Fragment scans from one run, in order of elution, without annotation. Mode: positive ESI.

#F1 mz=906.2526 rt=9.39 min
|Product m/z|I(rel)|
|---:|---:|
|207.0330|0.8|
|221.0843|3.3|
|266.9999|0.8|
|281.0504|3.9|
|295.1034|1.2|
|341.0180|4.8|
|355.0696|12.4|
|415.0359|1.3|
|429.0885|18.2|
|503.1050|1.9|
|889.2274|1.4|
|906.2579|100.0|

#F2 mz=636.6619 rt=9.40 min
|Product m/z|I(rel)|
|---:|---:|
|268.2981|23.2|
|286.3088|3.8|
|368.3880|8.1|
|618.6514|30.3|
|636.6653|100.0|

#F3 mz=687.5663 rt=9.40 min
|Product m/z|I(rel)|
|---:|---:|
|161.1374|1.0|
|273.2544|0.9|
|301.2159|2.4|
|319.2226|10.8|
|360.3495|4.0|
|369.3532|21.4|
|640.6322|13.2|
|687.5653|100.0|

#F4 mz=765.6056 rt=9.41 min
|Product m/z|I(rel)|
|---:|---:|
|59.0634|6.8|
|468.4163|4.6|
|580.5319|4.7|
|680.6187|100.0|
|703.6055|7.6|

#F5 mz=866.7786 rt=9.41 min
|Product m/z|I(rel)|
|---:|---:|
|549.4885|83.7|
|551.4979|77.8|
|575.5062|93.2|
|577.5178|52.4|
|579.5346|10.9|
|592.5089|8.1|
|593.5227|10.8|
|603.5270|8.7|
|672.6368|7.7|
|680.6210|11.1|
|806.5822|14.7|
|807.6143|16.8|
|808.5859|10.4|
|831.7373|39.2|
|849.6790|11.9|
|849.7397|9.6|
|849.7677|15.9|
|866.7803|100.0|

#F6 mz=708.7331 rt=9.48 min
|Product m/z|I(rel)|
|---:|---:|
|59.0637|14.8|
|147.1165|1.2|
|203.1801|0.8|
|305.2526|0.8|
|313.2930|1.0|
|367.3355|2.5|
|369.3523|18.8|
|411.3680|2.1|
|650.6884|3.0|
|673.5953|9.8|
|690.6920|3.1|
|690.7228|1.5|
|691.4722|0.8|
|691.6360|1.7|
|691.6559|3.1|
|708.7359|100.0|

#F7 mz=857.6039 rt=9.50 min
|Product m/z|I(rel)|
|---:|---:|
|59.0627|17.2|
|116.9677|3.7|
|184.0733|7.4|
|195.0363|64.0|
|762.5099|11.8|
|774.5508|9.1|
|792.5600|11.5|
|797.5179|2.8|
|822.5991|3.2|
|840.6733|6.0|
|854.9722|2.9|
|857.6021|100.0|

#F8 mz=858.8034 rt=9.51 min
|Product m/z|I(rel)|
|---:|---:|
|184.0733|4.8|
|195.0361|4.4|
|547.4720|100.0|
|549.4872|57.4|
|575.5023|13.8|
|841.6864|31.5|

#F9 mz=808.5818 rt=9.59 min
|Product m/z|I(rel)|
|---:|---:|
|59.0626|1.4|
|184.0741|6.7|
|495.4398|2.8|
|521.4518|4.5|
|521.4742|1.8|
|523.4734|5.8|
|537.4661|1.3|
|547.4731|2.8|
|549.4849|11.4|
|551.5026|2.3|
|577.5189|27.5|
|603.5538|1.3|
|625.5091|2.5|
|749.5011|3.6|
|749.5272|1.9|
|773.6210|2.2|
|791.6711|1.9|
|808.5793|100.0|

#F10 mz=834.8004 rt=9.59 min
|Product m/z|I(rel)|
|---:|---:|
|184.0730|8.9|
|521.4528|15.7|
|523.4693|4.0|
|537.4484|5.6|
|547.4712|73.0|
|549.4905|19.3|
|561.4557|4.8|
|563.4717|5.3|
|573.4830|13.2|
|575.5048|100.0|
|603.5334|67.6|
|817.6634|4.6|
|817.6932|5.8|
|834.7953|34.1|

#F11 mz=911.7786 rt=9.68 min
|Product m/z|I(rel)|
|---:|---:|
|575.5025|14.4|
|576.5032|26.6|
|598.4937|4.7|
|599.5011|54.5|
|600.5065|100.0|
|601.5179|49.3|
|602.5208|92.4|
|604.5380|7.2|
|612.4714|5.6|
|614.4818|5.8|
|624.5058|5.6|
|876.7171|5.5|
|894.7216|66.3|

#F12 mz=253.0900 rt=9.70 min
|Product m/z|I(rel)|
|---:|---:|
|59.0632|47.6|
|116.9685|73.0|
|134.9794|6.3|
|195.0359|100.0|
|253.0894|12.5|

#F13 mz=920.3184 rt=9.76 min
|Product m/z|I(rel)|
|---:|---:|
|221.0842|15.2|
|281.0508|5.7|
|295.1033|15.0|
|355.0658|4.2|
|369.1209|15.1|
|491.3701|5.1|
|575.5015|4.7|
|598.4872|4.3|
|601.5161|5.1|
|603.5276|11.2|
|604.5319|5.8|
|619.5295|4.8|
|620.5366|13.6|
|624.5115|7.7|
|885.7250|4.2|
|898.6852|9.8|
|903.2900|4.0|
|920.3110|100.0|

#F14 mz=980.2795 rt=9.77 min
|Product m/z|I(rel)|
|---:|---:|
|207.0342|1.2|
|221.0866|2.9|
|281.0518|5.8|
|295.0949|2.2|
|299.0576|1.6|
|341.0196|3.4|
|355.0700|10.4|
|369.1172|1.4|
|429.0835|11.8|
|503.1033|8.7|
|786.5850|7.8|
|786.6235|5.4|
|897.7155|2.6|
|898.6804|1.7|
|900.6143|1.0|
|926.7828|1.7|
|963.7200|1.1|
|980.2761|100.0|

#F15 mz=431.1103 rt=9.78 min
|Product m/z|I(rel)|
|---:|---:|
|116.9679|15.4|
|195.0356|64.5|
|237.0832|100.0|
|431.1073|8.1|

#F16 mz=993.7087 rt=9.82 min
|Product m/z|I(rel)|
|---:|---:|
|116.9677|4.7|
|195.0349|70.4|
|311.2426|2.8|
|647.5059|20.3|
|648.5054|35.7|
|698.5253|2.8|
|847.6885|9.2|
|848.6919|6.2|
|993.7206|100.0|

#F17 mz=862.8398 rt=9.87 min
|Product m/z|I(rel)|
|---:|---:|
|547.4714|7.0|
|549.4859|14.2|
|575.5020|100.0|
|577.5161|12.1|
|589.4809|4.0|
|601.5184|4.9|
|603.5325|15.7|
|845.7217|5.9|

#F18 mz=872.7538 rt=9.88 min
|Product m/z|I(rel)|
|---:|---:|
|59.0635|2.6|
|263.2023|1.5|
|573.4779|2.9|
|574.4858|5.7|
|575.4914|10.0|
|576.4941|4.1|
|577.5070|3.0|
|599.4885|4.4|
|600.4976|3.1|
|601.5057|3.5|
|837.7236|1.1|
|855.7131|26.2|
|872.7481|100.0|

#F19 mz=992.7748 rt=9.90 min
|Product m/z|I(rel)|
|---:|---:|
|647.4995|15.4|
|671.5027|7.2|
|797.6586|7.2|
|798.6640|80.3|
|874.6866|3.2|
|975.7475|3.7|
|992.7657|100.0|

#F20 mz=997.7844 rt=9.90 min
|Product m/z|I(rel)|
|---:|---:|
|195.0361|18.3|
|196.0384|5.0|
|429.3704|100.0|
|445.3699|6.6|

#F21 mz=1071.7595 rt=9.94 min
|Product m/z|I(rel)|
|---:|---:|
|116.9686|5.0|
|195.0359|94.1|
|1071.7500|100.0|

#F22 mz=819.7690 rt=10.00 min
|Product m/z|I(rel)|
|---:|---:|
|519.4401|26.2|
|520.4439|44.3|
|521.4558|64.2|
|522.4590|100.0|
|523.4711|26.1|
|524.4748|45.4|
|545.4564|36.6|
|546.4592|72.3|
|547.4713|31.1|
|548.4745|61.4|
|550.4902|11.3|
|573.4863|36.1|
|574.4906|81.8|
|575.5024|17.6|
|576.5056|42.7|
|601.5186|15.7|
|602.5215|46.2|
|802.6992|35.7|

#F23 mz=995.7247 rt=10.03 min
|Product m/z|I(rel)|
|---:|---:|
|116.9671|4.6|
|195.0356|100.0|
|649.5164|11.9|
|650.5218|23.6|
|978.7635|7.3|

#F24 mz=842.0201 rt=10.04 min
|Product m/z|I(rel)|
|---:|---:|
|184.0709|29.4|
|507.4335|33.1|
|509.4511|51.7|
|523.4733|58.2|
|543.4327|37.4|
|544.5466|32.7|
|545.4581|40.7|
|547.4537|57.6|
|547.4853|45.6|
|561.4826|47.0|
|569.4578|26.5|
|571.4755|29.4|
|575.5057|100.0|
|577.5198|34.5|
|580.5292|32.1|
|603.5381|68.4|
|784.5673|38.3|
|825.6906|46.2|

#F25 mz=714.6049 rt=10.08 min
|Product m/z|I(rel)|
|---:|---:|
|367.3372|15.4|
|369.3508|100.0|
|385.3494|12.0|
|714.5988|37.3|

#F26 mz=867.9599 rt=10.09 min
|Product m/z|I(rel)|
|---:|---:|
|239.2402|11.8|
|265.2509|10.4|
|495.4427|91.0|
|521.4559|100.0|
|523.4696|76.9|
|537.4684|11.3|
|549.4871|93.5|
|550.4832|15.2|
|563.8021|31.5|
|564.8001|35.3|
|565.8120|11.6|
|577.5194|87.9|
|578.5233|44.9|
|579.5253|72.1|
|580.5203|76.6|
|594.5159|11.9|
|611.8854|11.3|
|850.7934|17.8|

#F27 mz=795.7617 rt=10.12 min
|Product m/z|I(rel)|
|---:|---:|
|494.4266|4.4|
|495.4404|57.5|
|496.4440|84.1|
|521.4557|54.5|
|522.4595|92.3|
|523.4709|22.1|
|524.4749|43.0|
|549.4872|51.4|
|550.4903|100.0|
|551.5017|4.2|
|552.5053|10.1|
|577.5186|21.8|
|578.5219|58.7|
|778.6979|5.5|

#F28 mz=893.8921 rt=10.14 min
|Product m/z|I(rel)|
|---:|---:|
|549.4835|25.9|
|575.5020|18.5|
|576.4914|21.9|
|576.5131|22.0|
|577.5135|47.2|
|578.5110|48.0|
|578.5392|17.4|
|580.5306|39.1|
|602.5242|17.3|
|604.5403|50.0|
|605.5411|100.0|
|606.5484|52.4|
|620.5275|35.2|
|825.6937|20.8|
|828.6641|25.5|
|858.7102|28.2|
|876.6976|28.3|
|876.7705|28.5|

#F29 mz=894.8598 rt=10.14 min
|Product m/z|I(rel)|
|---:|---:|
|311.2365|7.9|
|313.2736|4.4|
|547.4730|5.9|
|549.4876|100.0|
|573.4875|14.2|
|575.5032|23.3|
|595.4747|12.7|
|597.4867|11.6|
|599.4974|8.7|
|621.4880|25.0|
|623.5033|17.8|
|649.5146|13.1|
|877.7278|29.7|

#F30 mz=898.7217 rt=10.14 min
|Product m/z|I(rel)|
|---:|---:|
|575.4976|6.5|
|576.5071|9.4|
|577.5086|9.1|
|597.4853|14.7|
|598.4909|45.9|
|599.4966|73.0|
|600.5069|79.8|
|601.5109|100.0|
|602.5215|57.4|
|603.5245|62.8|
|604.5371|5.2|
|624.5054|6.6|
|625.5095|9.4|
|626.5245|4.9|
|627.5244|6.3|
|863.7382|12.5|
|881.7507|99.3|
|895.8948|4.6|

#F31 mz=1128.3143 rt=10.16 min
|Product m/z|I(rel)|
|---:|---:|
|147.0639|0.5|
|221.0839|3.5|
|281.0501|3.9|
|295.1010|1.7|
|341.0179|1.7|
|355.0699|10.3|
|369.1206|1.0|
|415.0380|0.7|
|429.0862|10.1|
|489.0526|0.6|
|503.1095|4.9|
|577.1289|2.3|
|873.1826|0.5|
|1111.2970|2.5|
|1111.3400|0.9|
|1124.7128|0.5|
|1128.3145|100.0|

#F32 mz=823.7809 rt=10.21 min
|Product m/z|I(rel)|
|---:|---:|
|522.4594|31.7|
|523.4643|64.5|
|524.4711|79.0|
|525.4773|79.4|
|526.4819|54.0|
|547.4708|9.9|
|548.4750|52.2|
|549.4786|99.8|
|550.4825|100.0|
|551.4922|44.3|
|552.4971|31.2|
|576.5071|34.3|
|577.5086|82.8|
|578.5136|80.5|
|579.5269|14.2|
|580.5313|12.1|
|605.5400|9.7|
|606.5442|9.8|

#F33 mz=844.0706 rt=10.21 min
|Product m/z|I(rel)|
|---:|---:|
|313.2809|10.4|
|523.4745|60.9|
|544.5517|17.3|
|545.4551|41.3|
|547.4738|100.0|
|548.4802|8.8|
|549.4849|45.7|
|551.4819|13.9|
|571.4688|50.9|
|573.4896|52.6|
|575.5028|21.9|
|577.5191|56.7|
|578.5157|12.5|
|599.5001|65.0|
|826.7063|12.8|
|826.7753|7.7|
|827.7039|36.3|
|827.7260|10.8|

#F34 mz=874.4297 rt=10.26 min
|Product m/z|I(rel)|
|---:|---:|
|263.2381|4.2|
|573.4882|12.0|
|574.4928|31.6|
|575.5016|63.1|
|576.5067|100.0|
|577.5109|64.4|
|578.5232|15.6|
|579.5263|9.3|
|599.5046|27.9|
|600.5080|75.9|
|601.5121|55.4|
|602.5229|22.7|
|603.5267|15.9|
|839.7398|5.3|
|856.7479|18.9|
|857.7508|43.4|

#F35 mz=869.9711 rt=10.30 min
|Product m/z|I(rel)|
|---:|---:|
|548.4750|28.4|
|551.5062|12.2|
|571.4591|43.1|
|572.4638|24.9|
|572.5757|100.0|
|573.4790|19.4|
|573.4946|26.7|
|574.4860|12.5|
|575.5065|38.8|
|576.4944|13.9|
|579.5380|11.1|
|581.5308|11.2|
|596.4825|19.8|
|598.4886|11.3|
|599.5150|32.6|
|839.6776|13.4|
|852.7037|42.2|
|853.7275|20.3|

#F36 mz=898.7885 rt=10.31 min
|Product m/z|I(rel)|
|---:|---:|
|261.2215|8.0|
|263.2371|9.0|
|265.2528|5.7|
|337.2736|6.1|
|339.2892|9.9|
|575.5015|31.8|
|577.5158|6.3|
|597.4859|6.6|
|599.4992|99.3|
|601.5144|100.0|
|603.5300|55.6|
|625.5169|34.7|
|627.5331|8.6|
|863.7457|18.8|
|881.7543|93.7|
|895.8964|8.1|
|898.7801|76.9|

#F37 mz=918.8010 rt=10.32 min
|Product m/z|I(rel)|
|---:|---:|
|339.2886|3.1|
|573.4892|2.6|
|575.4990|10.2|
|577.5184|5.8|
|599.4987|16.0|
|601.5143|22.3|
|603.5314|22.6|
|604.5433|2.9|
|605.5513|6.3|
|606.5521|11.5|
|607.5582|11.8|
|625.5175|7.6|
|627.5309|2.8|
|863.7374|3.0|
|881.7596|6.9|
|900.8626|2.8|
|901.7706|4.2|
|918.7984|100.0|

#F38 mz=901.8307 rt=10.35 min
|Product m/z|I(rel)|
|---:|---:|
|59.0629|17.0|
|576.5072|8.9|
|577.5101|16.6|
|578.5157|13.4|
|597.8639|15.5|
|599.5010|11.4|
|600.5076|42.4|
|601.5115|82.6|
|602.5178|100.0|
|603.5269|82.6|
|604.5311|80.7|
|605.5415|28.9|
|606.5428|24.0|
|613.8925|7.9|
|627.5250|15.6|
|628.5308|16.5|
|866.7596|10.1|
|884.7698|89.4|

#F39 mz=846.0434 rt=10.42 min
|Product m/z|I(rel)|
|---:|---:|
|184.0769|15.3|
|369.3522|62.3|
|546.5773|15.8|
|547.4717|100.0|
|548.4755|45.8|
|548.5810|19.4|
|549.4769|36.2|
|549.4977|44.0|
|550.4861|28.2|
|551.5065|19.4|
|573.4911|89.4|
|575.4816|27.0|
|575.5045|21.4|
|575.5270|16.2|
|577.5209|32.5|
|600.4890|36.8|
|601.5341|31.3|
|828.7126|30.3|

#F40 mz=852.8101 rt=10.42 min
|Product m/z|I(rel)|
|---:|---:|
|549.4915|5.6|
|550.4883|19.4|
|551.4960|43.9|
|552.4963|68.1|
|553.5003|56.4|
|554.5098|29.9|
|555.5163|14.0|
|576.5040|26.2|
|577.5092|64.5|
|578.5123|100.0|
|579.5177|79.9|
|580.5293|24.7|
|581.5311|17.3|
|605.5362|9.1|
|606.5441|14.4|
|607.5439|10.9|
|835.7490|4.8|

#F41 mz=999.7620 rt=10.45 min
|Product m/z|I(rel)|
|---:|---:|
|100.1133|9.8|
|116.9666|7.2|
|142.1231|4.9|
|143.0827|4.6|
|143.1228|4.1|
|195.0356|100.0|
|575.5052|7.0|
|601.5208|4.8|
|879.7355|19.6|
|930.7170|4.0|
|930.7515|4.0|
|939.7682|24.1|
|940.7627|4.0|
|982.7068|12.9|
|999.7484|75.5|

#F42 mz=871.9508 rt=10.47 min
|Product m/z|I(rel)|
|---:|---:|
|551.5007|22.2|
|572.4648|28.6|
|572.5801|41.0|
|573.4929|27.4|
|574.4969|100.0|
|575.5070|54.8|
|576.4879|22.7|
|576.5151|17.9|
|577.5172|22.7|
|578.5391|19.1|
|598.4712|25.9|
|598.5109|21.9|
|598.5980|18.3|
|600.5007|25.6|
|601.4979|15.9|
|854.7224|39.3|
|854.7599|42.2|
|854.8595|21.8|

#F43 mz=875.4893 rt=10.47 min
|Product m/z|I(rel)|
|---:|---:|
|263.2373|7.9|
|265.2534|4.7|
|313.2744|4.3|
|575.5016|100.0|
|576.5048|84.8|
|577.5165|86.3|
|578.5198|78.0|
|601.5174|98.5|
|602.5212|91.4|
|603.5366|13.9|
|604.5366|21.6|
|840.7525|6.7|
|857.7592|4.8|
|858.7620|37.3|
|872.9757|6.7|

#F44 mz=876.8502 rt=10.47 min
|Product m/z|I(rel)|
|---:|---:|
|263.2377|4.9|
|264.2406|4.6|
|265.2512|4.1|
|575.5029|42.7|
|576.5059|88.9|
|577.5099|100.0|
|578.5209|84.7|
|579.5239|82.7|
|601.5195|36.2|
|602.5216|91.8|
|603.5246|97.5|
|604.5388|13.3|
|605.5406|16.4|
|841.7549|6.3|
|859.7670|37.9|
|873.9744|6.2|

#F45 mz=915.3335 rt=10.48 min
|Product m/z|I(rel)|
|---:|---:|
|59.0624|4.2|
|609.8642|6.6|
|610.8725|61.5|
|611.8794|65.4|
|612.8851|42.9|
|613.8926|16.4|
|915.3326|100.0|

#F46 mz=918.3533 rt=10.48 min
|Product m/z|I(rel)|
|---:|---:|
|612.8868|26.1|
|613.8911|100.0|
|614.8990|26.2|
|918.3506|69.8|

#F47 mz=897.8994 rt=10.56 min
|Product m/z|I(rel)|
|---:|---:|
|263.2340|10.1|
|552.4938|10.0|
|575.5032|32.8|
|576.5035|32.8|
|577.5258|11.3|
|589.5150|91.4|
|591.5327|85.6|
|598.5970|12.0|
|599.4951|21.0|
|600.4996|27.2|
|600.6063|49.2|
|601.5188|100.0|
|603.5322|58.6|
|615.5300|35.5|
|624.5096|17.8|
|871.7703|12.1|
|880.7441|20.6|
|897.8965|12.4|

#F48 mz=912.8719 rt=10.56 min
|Product m/z|I(rel)|
|---:|---:|
|264.2681|17.6|
|565.5162|14.2|
|589.5176|7.1|
|591.5349|83.0|
|599.5012|9.3|
|608.8597|13.6|
|609.8640|14.2|
|610.8737|12.8|
|611.8790|7.6|
|613.5142|20.1|
|614.6241|18.1|
|615.5316|9.2|
|625.5196|23.2|
|630.6145|12.8|
|632.6323|37.6|
|830.7253|7.9|
|894.8626|100.0|
|895.7689|26.1|

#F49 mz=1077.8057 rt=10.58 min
|Product m/z|I(rel)|
|---:|---:|
|116.9676|4.3|
|195.0359|91.4|
|882.7557|5.3|
|883.7582|29.4|
|1077.8015|100.0|

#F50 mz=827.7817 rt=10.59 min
|Product m/z|I(rel)|
|---:|---:|
|369.3527|4.6|
|524.4711|3.2|
|525.4815|6.6|
|526.4780|3.9|
|551.5000|5.9|
|552.5063|26.9|
|553.5094|51.6|
|554.5132|40.8|
|581.5374|4.9|
|582.5431|4.6|
|827.7786|100.0|

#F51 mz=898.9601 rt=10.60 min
|Product m/z|I(rel)|
|---:|---:|
|265.2537|7.7|
|339.2899|5.8|
|575.4836|5.7|
|575.5035|12.0|
|577.5214|100.0|
|578.5196|61.8|
|579.5261|60.1|
|597.4927|5.2|
|599.5039|91.5|
|601.5175|93.6|
|603.5289|47.3|
|604.5364|51.1|
|605.5406|45.7|
|625.5215|26.5|
|627.5429|7.2|
|863.7383|8.4|
|881.7567|31.3|
|881.7993|5.4|

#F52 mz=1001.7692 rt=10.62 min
|Product m/z|I(rel)|
|---:|---:|
|143.1153|5.8|
|195.0358|88.0|
|577.5157|9.0|
|603.5410|4.3|
|807.5568|6.4|
|881.7640|16.1|
|920.6019|4.4|
|941.7551|10.3|
|941.7886|9.9|
|984.7115|9.9|
|1001.7703|100.0|

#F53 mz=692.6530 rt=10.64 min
|Product m/z|I(rel)|
|---:|---:|
|369.3513|44.0|
|370.3551|100.0|
|371.3585|66.3|

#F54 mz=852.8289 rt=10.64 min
|Product m/z|I(rel)|
|---:|---:|
|550.4917|4.5|
|551.5015|22.6|
|552.5065|55.4|
|553.5096|57.2|
|577.5184|25.8|
|578.5222|87.3|
|579.5254|100.0|

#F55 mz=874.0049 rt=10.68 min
|Product m/z|I(rel)|
|---:|---:|
|369.3483|20.8|
|573.4937|11.0|
|574.4905|19.4|
|574.5113|10.1|
|574.5905|50.7|
|575.5031|97.2|
|576.5093|100.0|
|577.5181|64.8|
|578.5207|21.5|
|599.5073|36.8|
|600.5035|74.7|
|601.5216|62.5|
|602.5322|11.9|
|815.7000|12.0|
|856.7350|36.6|
|856.7786|16.8|
|856.8371|11.0|
|856.8629|9.4|

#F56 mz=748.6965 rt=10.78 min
|Product m/z|I(rel)|
|---:|---:|
|83.0869|1.7|
|100.1124|36.2|
|147.1192|2.0|
|184.0732|2.5|
|243.2089|1.8|
|319.1948|11.7|
|320.1950|7.2|
|369.3506|10.0|
|370.3549|14.0|
|379.2215|4.8|
|380.2162|4.0|
|748.6928|100.0|

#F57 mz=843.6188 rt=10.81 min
|Product m/z|I(rel)|
|---:|---:|
|116.9683|4.9|
|195.0359|100.0|
|843.6219|17.5|

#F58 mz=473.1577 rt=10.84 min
|Product m/z|I(rel)|
|---:|---:|
|116.9674|13.0|
|195.0349|70.0|
|237.0827|100.0|
|279.0926|7.3|
|473.1602|17.5|

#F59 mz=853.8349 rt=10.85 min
|Product m/z|I(rel)|
|---:|---:|
|551.5037|39.7|
|552.5068|65.8|
|579.5349|56.2|
|580.5380|100.0|
|608.5686|5.3|

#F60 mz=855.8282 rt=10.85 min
|Product m/z|I(rel)|
|---:|---:|
|551.5035|9.6|
|552.5050|41.7|
|553.5083|54.4|
|554.5132|38.1|
|579.5345|13.8|
|580.5359|53.1|
|581.5404|100.0|
|582.5428|86.3|

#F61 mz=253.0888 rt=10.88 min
|Product m/z|I(rel)|
|---:|---:|
|59.0627|41.9|
|116.9680|71.2|
|134.9785|5.8|
|195.0369|100.0|
|253.0917|9.2|

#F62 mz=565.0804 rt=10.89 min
|Product m/z|I(rel)|
|---:|---:|
|195.0363|23.6|
|310.9952|4.9|
|329.0070|12.9|
|371.0545|100.0|
|565.0837|8.9|

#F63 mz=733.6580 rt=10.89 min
|Product m/z|I(rel)|
|---:|---:|
|59.0622|27.3|
|184.0694|7.8|
|184.0790|3.6|
|185.0767|7.7|
|410.3979|2.4|
|462.2632|1.7|
|733.6625|100.0|

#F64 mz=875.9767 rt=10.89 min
|Product m/z|I(rel)|
|---:|---:|
|575.5010|48.8|
|576.5063|89.4|
|577.5190|71.4|
|578.5206|76.4|
|601.5169|42.6|
|602.5222|100.0|
|603.5327|30.2|
|604.5350|9.5|
|858.7654|17.0|
|858.8680|4.8|

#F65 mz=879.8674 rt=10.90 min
|Product m/z|I(rel)|
|---:|---:|
|577.5192|65.5|
|578.5223|92.8|
|579.5338|66.7|
|580.5369|91.5|
|605.5505|64.8|
|606.5535|100.0|
|862.7953|6.0|
|876.9889|4.7|

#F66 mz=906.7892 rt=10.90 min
|Product m/z|I(rel)|
|---:|---:|
|577.5184|21.6|
|578.5222|9.6|
|579.5261|9.0|
|603.5343|19.2|
|604.5378|62.0|
|605.5435|86.0|
|606.5533|89.1|
|607.5569|100.0|
|608.5693|7.1|
|609.5715|8.2|
|632.5687|11.4|
|633.5777|26.6|
|889.8125|8.8|

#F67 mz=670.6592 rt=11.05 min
|Product m/z|I(rel)|
|---:|---:|
|369.3516|39.4|
|370.3552|100.0|
|371.3588|73.2|

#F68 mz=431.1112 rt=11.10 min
|Product m/z|I(rel)|
|---:|---:|
|116.9678|16.0|
|195.0357|67.9|
|237.0827|100.0|
|431.1119|8.2|

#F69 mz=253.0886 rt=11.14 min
|Product m/z|I(rel)|
|---:|---:|
|59.0631|39.6|
|116.9684|67.2|
|134.9787|6.0|
|195.0362|100.0|
|253.0905|11.9|

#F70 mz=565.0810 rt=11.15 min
|Product m/z|I(rel)|
|---:|---:|
|195.0367|24.6|
|268.9470|4.7|
|310.9988|5.8|
|329.0082|15.6|
|371.0548|100.0|
|565.0848|9.5|

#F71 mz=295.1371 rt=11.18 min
|Product m/z|I(rel)|
|---:|---:|
|116.9680|51.3|
|134.9779|5.3|
|195.0360|95.3|
|237.0841|100.0|

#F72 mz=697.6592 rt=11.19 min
|Product m/z|I(rel)|
|---:|---:|
|59.0627|37.9|
|329.2377|2.8|
|370.3519|7.4|
|397.3843|15.4|
|397.4076|2.0|
|398.3868|8.2|
|400.3964|2.1|
|580.5283|2.5|
|582.5446|18.1|
|697.6552|100.0|

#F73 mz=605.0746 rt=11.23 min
|Product m/z|I(rel)|
|---:|---:|
|217.0164|93.0|
|411.0450|100.0|
|550.6122|10.6|
|605.0671|5.2|

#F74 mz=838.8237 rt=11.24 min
|Product m/z|I(rel)|
|---:|---:|
|537.5206|18.3|
|551.4981|9.1|
|565.5519|100.0|
|579.5319|6.3|
|821.7897|9.5|

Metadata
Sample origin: Homo sapiens
This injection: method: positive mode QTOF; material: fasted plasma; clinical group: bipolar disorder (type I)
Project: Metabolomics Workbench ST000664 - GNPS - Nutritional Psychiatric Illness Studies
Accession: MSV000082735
